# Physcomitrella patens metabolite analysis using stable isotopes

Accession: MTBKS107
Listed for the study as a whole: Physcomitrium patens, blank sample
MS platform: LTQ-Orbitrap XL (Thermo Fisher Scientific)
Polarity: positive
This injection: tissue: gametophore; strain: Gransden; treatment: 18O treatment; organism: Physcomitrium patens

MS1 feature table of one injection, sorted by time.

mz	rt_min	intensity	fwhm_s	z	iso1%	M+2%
219.065	15.94	2.7e4	10	-	-	-
261.076	15.94	2.1e4	10	-	-	-
180.649	15.96	5.7e4	13	-	-	-
181.144	15.96	4.9e4	11	2	34	-
337.194	15.96	4.3e4	8	2	30	-
673.381	15.96	2.1e4	11	-	-	-
261.145	15.96	1.6e4	11	-	-	-
272.212	15.99	9.4e4	11	1	13	-
120.081	15.99	5.5e4	9	-	-	-
216.150	15.99	5.2e4	11	1	16	-
188.107	15.99	3.2e4	9	2	35	-
180.425	15.99	2.6e4	11	-	-	-
201.139	15.99	2.2e4	8	-	-	-
202.655	15.99	2.2e4	9	-	-	-
188.628	15.99	1.8e4	11	-	-	-
188.619	15.99	1.8e4	11	-	-	-
188.631	15.99	1.8e4	13	-	-	-
188.616	15.99	1.7e4	15	-	-	-
188.624	15.99	1.6e4	15	-	-	-
179.863	15.99	1.6e4	9	-	-	-
188.636	15.99	1.6e4	13	-	-	-
180.151	16.01	1.2e5	9	2	16	-
456.154	16.01	1.2e5	8	1	17	5
359.294	16.01	8.6e4	10	1	12	-
359.265	16.01	8.3e4	10	1	21	-
180.153	16.01	8.2e4	9	2	20	-
180.155	16.01	7.4e4	9	2	15	-
359.258	16.01	5.8e4	9	1	19	-
180.650	16.01	5.6e4	15	-	-	-
359.301	16.01	5.0e4	9	1	19	-
180.111	16.01	4.6e4	8	2	16	-
180.176	16.01	4.1e4	8	-	-	-
180.177	16.01	3.9e4	9	-	-	-
359.250	16.01	3.3e4	11	1	21	-
180.108	16.01	3.2e4	6	2	22	-
180.166	16.01	3.1e4	11	2	21	-
359.305	16.01	3.1e4	13	-	-	-
300.198	16.01	2.8e4	15	-	-	-
359.254	16.01	2.3e4	13	1	31	-
180.635	16.01	2.0e4	8	-	-	-
